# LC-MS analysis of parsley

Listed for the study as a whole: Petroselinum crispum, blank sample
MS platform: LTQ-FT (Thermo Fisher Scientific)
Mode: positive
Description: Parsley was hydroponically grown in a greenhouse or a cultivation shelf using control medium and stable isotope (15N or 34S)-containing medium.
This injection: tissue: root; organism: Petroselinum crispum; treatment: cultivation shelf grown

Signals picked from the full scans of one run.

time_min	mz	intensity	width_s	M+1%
87.21	518.4640	1.4e5	24	-
87.23	727.5069	8.5e6	23	51
87.23	768.5347	3.2e6	23	52
87.23	485.3411	2.6e6	27	-
87.23	709.4982	2.0e6	23	50
87.23	951.6661	9.0e5	21	78
87.23	617.3990	4.4e5	23	49
87.23	1028.7144	3.9e5	20	83
87.23	552.8834	3.2e5	13	-
87.23	823.5460	3.0e5	20	62
87.23	691.0971	3.0e5	11	-
87.23	962.2453	2.9e5	27	-
87.23	653.4719	2.6e5	26	52
87.23	751.5286	2.1e5	21	36
87.23	748.6437	1.7e5	26	-
87.23	689.4934	1.6e5	24	60
87.23	1193.8342	1.6e5	19	93
87.23	563.8342	1.6e5	26	-
87.25	746.5229	9.8e5	24	30
87.25	671.4825	7.9e5	26	-
87.25	971.6835	7.7e5	21	-
87.25	467.3308	6.3e5	26	38
87.25	527.3716	4.4e5	23	20
87.25	640.4153	3.6e5	24	55
87.25	502.6203	2.2e5	17	-
87.25	993.6970	1.9e5	17	38
87.25	789.8217	1.7e5	13	-
87.25	394.9173	1.7e5	16	-
87.25	543.3623	1.7e5	20	44
87.25	1105.7320	1.4e5	15	-
87.25	546.3854	1.3e5	22	-
87.27	614.2903	3.3e5	12	-
87.27	552.8645	2.9e5	5	-
87.27	691.0714	2.9e5	9	-
87.27	470.3418	2.0e5	24	34
87.27	789.7915	1.7e5	8	-
87.27	487.3481	1.6e5	24	-
87.27	1122.3603	1.5e5	28	-
87.30	797.6273	1.4e5	27	71
87.30	394.9087	1.4e5	18	-
